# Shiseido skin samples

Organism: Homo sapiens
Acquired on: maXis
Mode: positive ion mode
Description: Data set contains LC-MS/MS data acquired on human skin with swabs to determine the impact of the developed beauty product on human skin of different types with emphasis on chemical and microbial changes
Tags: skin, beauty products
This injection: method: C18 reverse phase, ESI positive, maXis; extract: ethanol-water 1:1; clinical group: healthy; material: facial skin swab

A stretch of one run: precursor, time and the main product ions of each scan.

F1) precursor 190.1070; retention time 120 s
above 20% of base peak: m/z 118.084 / 143.998 / 144.098 / 162.008 / 172.093 / 190.104
5-20%: m/z 137.007

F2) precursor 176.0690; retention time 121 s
above 20% of base peak: m/z 154.055 / 176.070
5-20%: m/z 132.044 / 156.974
below 5%: m/z 130.967 / 138.939 / 138.961 / 141.045 / 158.098 / 163.007

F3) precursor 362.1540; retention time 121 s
above 20% of base peak: m/z 114.054 / 128.083 / 129.094 / 144.064 / 198.108 / 255.095 / 260.059 / 289.154 / 304.123 / 309.096 / 313.944 / 327.108 / 345.128 / 358.267

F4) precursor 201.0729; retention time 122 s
above 20% of base peak: m/z 154.124 / 201.073
5-20%: m/z 95.084 / 112.115 / 155.126 / 164.970 / 176.977 / 181.979 / 182.117 / 189.043

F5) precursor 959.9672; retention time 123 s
above 20% of base peak: m/z 319.934 / 342.108 / 406.965 / 426.948 / 484.070 / 677.993 / 743.663 / 772.127 / 788.074 / 822.807 / 825.973 / 957.965 / 958.001 / 959.966

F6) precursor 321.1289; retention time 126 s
above 20% of base peak: m/z 136.075 / 321.133
5-20%: m/z 115.075 / 118.057 / 118.089 / 136.105 / 154.056 / 158.122 / 193.087 / 210.070 / 233.075 / 304.142 / 319.140
below 5%: m/z 151.089

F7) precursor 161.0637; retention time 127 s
above 20% of base peak: m/z 139.052 / 161.064
5-20%: m/z 126.044
below 5%: m/z 84.959 / 100.993 / 117.038 / 137.013 / 140.052 / 143.999 / 145.020 / 148.054 / 148.977 / 149.987

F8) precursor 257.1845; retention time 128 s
above 20% of base peak: m/z 239.150 / 257.185
5-20%: m/z 95.087 / 158.115 / 160.113 / 179.088 / 209.083 / 233.064 / 234.962 / 236.960 / 239.019 / 239.184 / 241.144 / 242.070

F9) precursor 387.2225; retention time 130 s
above 20% of base peak: m/z 104.071 / 107.071 / 145.089 / 163.096 / 207.119 / 219.132 / 239.103 / 253.052 / 305.240 / 316.857 / 368.089 / 376.966 / 387.227
5-20%: m/z 237.065

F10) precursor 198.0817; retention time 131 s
above 20% of base peak: m/z 198.083
5-20%: m/z 154.057 / 176.068
below 5%: m/z 122.029 / 145.054 / 152.045 / 155.020 / 158.116 / 167.063 / 168.044 / 177.068 / 178.087 / 178.968 / 189.046

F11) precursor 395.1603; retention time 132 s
above 20% of base peak: m/z 395.166
5-20%: m/z 211.105 / 220.133 / 225.001 / 263.073 / 273.902 / 317.964 / 326.023 / 337.102 / 339.214 / 351.133 / 352.082 / 358.992 / 379.145

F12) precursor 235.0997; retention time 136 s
above 20% of base peak: m/z 235.101
5-20%: m/z 168.072 / 182.067 / 191.069 / 204.082 / 207.050 / 209.071 / 213.086 / 219.053
below 5%: m/z 205.014 / 207.032 / 214.070

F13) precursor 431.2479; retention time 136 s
above 20% of base peak: m/z 86.096 / 99.043 / 101.062 / 107.069 / 145.088 / 225.127 / 228.128 / 269.158 / 324.201 / 349.194 / 386.130 / 395.154 / 425.890 / 431.249

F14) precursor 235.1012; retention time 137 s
above 20% of base peak: m/z 235.102
5-20%: m/z 106.990 / 114.092 / 123.040 / 130.977 / 160.085 / 182.068 / 189.038 / 198.928 / 199.110 / 205.051 / 213.093 / 216.958
below 5%: m/z 167.061

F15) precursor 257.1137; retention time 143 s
above 20% of base peak: m/z 257.115
5-20%: m/z 156.052 / 166.084 / 182.070 / 189.077 / 204.083 / 212.091 / 217.095 / 235.100 / 239.153
below 5%: m/z 168.100 / 189.046 / 213.101 / 217.017

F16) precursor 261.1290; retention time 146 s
above 20% of base peak: m/z 261.130
5-20%: m/z 174.005
below 5%: m/z 101.029 / 175.929 / 188.073 / 191.024 / 200.063 / 207.055 / 237.070 / 259.158

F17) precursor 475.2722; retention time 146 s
above 20% of base peak: m/z 145.085 / 475.270
5-20%: m/z 86.097 / 133.089 / 151.100 / 165.054 / 189.112 / 202.111 / 225.133 / 242.146 / 284.084 / 314.333 / 361.131 / 412.888

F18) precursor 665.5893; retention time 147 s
above 20% of base peak: m/z 205.093
5-20%: m/z 183.074 / 206.089 / 278.103
below 5%: m/z 207.086 / 251.075 / 259.089 / 275.092 / 311.027 / 424.051 / 432.870 / 461.343 / 465.653 / 662.811

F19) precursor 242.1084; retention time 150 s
above 20% of base peak: m/z 123.038 / 149.093 / 154.052 / 168.068 / 176.065 / 184.938 / 190.041 / 198.079 / 207.055 / 220.099
5-20%: m/z 174.070 / 225.123 / 234.179

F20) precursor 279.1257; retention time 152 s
above 20% of base peak: m/z 86.095 / 167.067 / 204.079 / 219.053 / 226.095 / 279.127
5-20%: m/z 154.057 / 163.098 / 189.076 / 237.067 / 245.155 / 251.117 / 251.895 / 260.927

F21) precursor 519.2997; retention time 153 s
above 20% of base peak: m/z 133.097 / 259.934 / 302.023 / 361.348 / 379.960 / 386.472 / 395.998 / 415.899 / 459.177 / 498.492 / 499.151 / 507.501 / 508.499 / 519.305

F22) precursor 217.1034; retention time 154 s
above 20% of base peak: m/z 217.101
5-20%: m/z 157.081 / 180.945 / 191.058 / 209.067
below 5%: m/z 115.115 / 128.024 / 134.953 / 200.134

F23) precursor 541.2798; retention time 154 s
above 20% of base peak: m/z 541.280
5-20%: m/z 227.110 / 269.807 / 297.053 / 350.350 / 366.010 / 367.098 / 385.473 / 415.265 / 491.827 / 507.498 / 509.168 / 527.052 / 533.301

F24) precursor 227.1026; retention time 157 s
above 20% of base peak: m/z 227.104
5-20%: m/z 161.062 / 171.059 / 183.080 / 189.042 / 205.091 / 219.113
below 5%: m/z 105.017 / 113.020 / 128.079 / 151.110 / 167.069 / 181.042 / 211.959

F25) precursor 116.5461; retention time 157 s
above 20% of base peak: m/z 99.986 / 105.038

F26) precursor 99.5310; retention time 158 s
above 20% of base peak: m/z 88.023 / 99.530
5-20%: m/z 90.524

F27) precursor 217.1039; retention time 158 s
above 20% of base peak: m/z 217.105
5-20%: m/z 157.080 / 200.972 / 208.985
below 5%: m/z 139.115 / 151.028 / 161.020 / 180.945 / 182.944 / 199.145

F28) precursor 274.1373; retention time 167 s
above 20% of base peak: m/z 274.137
5-20%: m/z 89.059 / 120.045 / 133.089 / 149.041 / 177.114 / 193.033 / 193.062 / 217.015 / 219.090 / 221.104 / 227.962 / 264.133 / 265.135

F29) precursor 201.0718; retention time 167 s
above 20% of base peak: m/z 201.071
5-20%: m/z 120.953 / 159.970 / 164.970 / 174.984 / 176.978 / 182.083 / 183.132 / 184.972 / 194.989 / 199.093
below 5%: m/z 138.978 / 194.102

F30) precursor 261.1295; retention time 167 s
above 20% of base peak: m/z 261.130
5-20%: m/z 151.998 / 215.021 / 217.156 / 237.031 / 237.071 / 249.089
below 5%: m/z 219.053 / 232.957 / 238.064 / 239.151 / 245.069 / 255.230 / 259.064

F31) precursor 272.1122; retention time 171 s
above 20% of base peak: m/z 87.043 / 133.086 / 226.101 / 252.964 / 272.114
5-20%: m/z 86.099 / 158.043 / 182.114 / 198.032 / 210.041 / 227.104 / 232.191 / 236.947 / 262.116

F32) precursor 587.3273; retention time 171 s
above 20% of base peak: m/z 585.286
below 5%: m/z 87.043 / 159.110 / 177.113 / 299.212 / 326.101 / 335.128 / 342.823 / 409.036 / 415.901 / 471.075 / 478.680 / 534.569 / 567.039

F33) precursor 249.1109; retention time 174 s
above 20% of base peak: m/z 117.092 / 128.033 / 141.072 / 143.084 / 148.990 / 173.065 / 185.062 / 188.082 / 196.855 / 206.147 / 218.095 / 219.100 / 230.120 / 245.954

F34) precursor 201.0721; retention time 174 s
above 20% of base peak: m/z 201.072
5-20%: m/z 95.073 / 116.069 / 146.996 / 158.118 / 170.014 / 174.985 / 182.990 / 188.021 / 189.025 / 191.025

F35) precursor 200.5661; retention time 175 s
above 20% of base peak: m/z 110.978 / 128.985 / 145.047 / 171.003 / 197.076 / 198.130

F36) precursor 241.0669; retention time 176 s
above 20% of base peak: m/z 181.046 / 241.065
5-20%: m/z 117.061 / 177.041 / 223.928 / 225.036 / 226.144

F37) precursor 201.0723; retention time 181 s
above 20% of base peak: m/z 201.073
5-20%: m/z 95.089 / 153.060 / 157.070 / 163.145 / 170.938

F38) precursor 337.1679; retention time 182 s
above 20% of base peak: m/z 315.159 / 337.172
5-20%: m/z 89.059 / 133.084 / 205.089 / 231.941 / 233.071 / 251.083 / 254.145 / 293.145 / 315.199 / 327.208 / 329.186 / 329.691

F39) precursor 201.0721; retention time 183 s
above 20% of base peak: m/z 201.071
5-20%: m/z 124.003 / 144.981 / 194.987 / 195.992
below 5%: m/z 176.992

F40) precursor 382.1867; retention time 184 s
above 20% of base peak: m/z 98.975 / 107.077 / 173.081 / 197.054 / 219.011 / 259.112 / 261.073 / 281.137 / 314.147 / 322.974 / 337.831 / 350.183 / 372.201 / 379.675

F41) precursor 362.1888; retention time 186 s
above 20% of base peak: m/z 362.191
below 5%: m/z 89.061 / 133.085 / 162.065 / 177.102 / 189.106 / 245.071 / 263.083 / 283.178 / 329.202 / 351.702 / 359.683 / 360.190 / 360.686

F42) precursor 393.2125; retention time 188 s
above 20% of base peak: m/z 132.057 / 152.014 / 191.065 / 193.067 / 206.025 / 261.184 / 305.157 / 307.137 / 338.876 / 347.158 / 347.206 / 368.122 / 374.213 / 384.200

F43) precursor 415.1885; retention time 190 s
above 20% of base peak: m/z 233.068 / 251.079 / 277.092 / 381.195 / 392.188 / 392.691
5-20%: m/z 133.086 / 249.111 / 263.123 / 274.145 / 283.065 / 348.163 / 370.680 / 381.701

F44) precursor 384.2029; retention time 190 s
above 20% of base peak: m/z 384.204
5-20%: m/z 89.059 / 133.085 / 166.084 / 177.112 / 254.137 / 283.177 / 360.193 / 373.210 / 382.195
below 5%: m/z 144.079 / 209.132 / 232.125 / 311.874

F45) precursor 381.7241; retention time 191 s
above 20% of base peak: m/z 89.059 / 97.030 / 133.089 / 171.029 / 177.110 / 188.104 / 207.047 / 254.136 / 347.131 / 354.836 / 362.156 / 367.284 / 371.217 / 373.714

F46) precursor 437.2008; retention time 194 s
above 20% of base peak: m/z 89.063 / 129.064 / 133.089 / 239.150 / 251.078 / 251.106 / 277.093 / 402.124 / 403.217 / 406.214 / 414.204 / 414.703 / 415.197 / 435.183

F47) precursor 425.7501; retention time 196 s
above 20% of base peak: m/z 89.060 / 133.085 / 166.088 / 177.112 / 188.103 / 210.113 / 232.129 / 254.141 / 403.207 / 417.239 / 417.740
5-20%: m/z 189.044 / 233.073 / 418.240

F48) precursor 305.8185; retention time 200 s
above 20% of base peak: m/z 152.056 / 189.044 / 196.068 / 211.096 / 215.058 / 229.194 / 234.075 / 249.118 / 262.120 / 267.897 / 277.097 / 285.158 / 295.279 / 305.823

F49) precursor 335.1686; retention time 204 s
above 20% of base peak: m/z 335.170
5-20%: m/z 189.047 / 196.086 / 207.055 / 233.068 / 240.109 / 262.124 / 277.096
below 5%: m/z 89.060 / 152.062 / 218.103 / 251.081 / 271.135 / 321.127

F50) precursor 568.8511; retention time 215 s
above 20% of base peak: m/z 89.060 / 133.087 / 177.114 / 210.108 / 221.139 / 239.154 / 267.030 / 276.160 / 330.898 / 387.867 / 546.468 / 547.533 / 561.304 / 567.328

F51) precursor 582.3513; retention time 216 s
above 20% of base peak: m/z 89.060 / 133.086 / 177.111 / 221.137
5-20%: m/z 117.091 / 134.089 / 175.096 / 199.124 / 243.150 / 265.165 / 283.175 / 327.202 / 371.228 / 582.354

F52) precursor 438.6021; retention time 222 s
above 20% of base peak: m/z 89.059 / 133.086 / 177.111 / 199.124
5-20%: m/z 80.054 / 87.046 / 124.079 / 166.093 / 188.101 / 221.135 / 239.145 / 283.175 / 335.804 / 415.254

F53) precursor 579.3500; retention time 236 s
above 20% of base peak: m/z 89.059 / 133.087 / 175.092 / 177.111 / 221.139 / 233.069 / 283.176
5-20%: m/z 124.070 / 190.119 / 327.200 / 386.780 / 441.269 / 510.451 / 535.285

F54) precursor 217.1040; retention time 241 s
above 20% of base peak: m/z 217.108
5-20%: m/z 199.009
below 5%: m/z 169.944 / 199.143

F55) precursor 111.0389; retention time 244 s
above 20% of base peak: m/z 90.526 / 99.014 / 99.510 / 99.530 / 108.540 / 109.533
below 5%: m/z 97.033

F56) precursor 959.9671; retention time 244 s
above 20% of base peak: m/z 117.100 / 735.078 / 808.431 / 924.977 / 957.191 / 959.963
5-20%: m/z 114.052 / 158.081 / 207.087 / 310.909 / 542.160 / 784.586 / 795.324 / 957.351

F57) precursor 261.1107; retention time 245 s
above 20% of base peak: m/z 261.113
5-20%: m/z 214.220 / 238.075
below 5%: m/z 189.109 / 220.942 / 222.924 / 235.054 / 237.066 / 241.929 / 252.161

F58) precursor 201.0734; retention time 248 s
above 20% of base peak: m/z 201.072
5-20%: m/z 176.982 / 191.929

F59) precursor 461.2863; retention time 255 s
above 20% of base peak: m/z 103.074 / 117.090 / 124.080 / 165.100 / 177.113 / 208.066 / 269.963 / 280.179 / 305.167 / 310.849 / 413.209 / 426.084 / 442.852 / 458.990

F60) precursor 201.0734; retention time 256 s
above 20% of base peak: m/z 201.076
5-20%: m/z 96.935 / 181.992
